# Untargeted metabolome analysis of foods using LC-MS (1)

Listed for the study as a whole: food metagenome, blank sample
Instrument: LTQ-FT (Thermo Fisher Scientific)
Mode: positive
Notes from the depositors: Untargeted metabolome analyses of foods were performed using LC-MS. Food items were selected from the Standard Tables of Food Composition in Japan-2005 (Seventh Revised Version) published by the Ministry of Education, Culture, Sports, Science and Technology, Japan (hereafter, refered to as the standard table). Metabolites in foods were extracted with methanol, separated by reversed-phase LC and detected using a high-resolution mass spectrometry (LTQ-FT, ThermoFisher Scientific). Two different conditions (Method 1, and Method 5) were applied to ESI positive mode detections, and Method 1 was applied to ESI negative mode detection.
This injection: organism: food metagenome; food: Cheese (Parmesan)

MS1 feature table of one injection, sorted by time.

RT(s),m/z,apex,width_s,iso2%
2603,893.162,5.8e5,14,-
2603,1071.793,5.3e5,14,-
2603,1072.594,5.1e5,15,-
2603,570.467,4.3e5,14,-
2603,929.368,4.1e5,9,-
2603,929.082,3.7e5,12,-
2603,1113.002,3.7e5,14,-
2603,1083.424,2.6e5,14,-
2605,765.854,1.4e6,10,-
2605,1072.194,1.1e6,14,-
2605,1071.993,9.8e5,14,-
2605,1083.596,5.3e5,10,-
2605,670.372,4.8e5,12,-
2605,929.511,3.5e5,10,-
2605,670.248,3.5e5,14,-
2605,766.712,3.1e5,12,-
2605,686.216,2.8e5,15,-
2605,928.938,2.8e5,15,-
2605,675.624,2.7e5,14,-
2607,569.310,8.6e5,24,-
2607,766.570,6.6e5,9,-
2607,926.513,3.2e5,7,-
2607,926.652,3.0e5,17,-
2607,765.711,3.0e5,14,-
2607,670.623,2.9e5,12,-
2608,741.413,3.6e5,12,-
2608,613.834,3.1e5,12,-
2608,1080.765,2.7e5,7,-
2610,1115.465,3.3e5,13,-
2613,1115.591,4.1e5,13,-
2617,623.845,5.0e5,12,-
2617,598.683,3.1e5,8,-
2617,1166.473,2.8e5,10,-
2620,998.048,3.6e5,15,-
2620,1197.659,3.0e5,12,-
2620,1198.061,2.9e5,11,-
2620,690.493,2.8e5,12,-
2622,1122.758,1.3e6,11,-
2622,825.458,6.0e5,12,-
2622,855.756,3.9e5,14,-
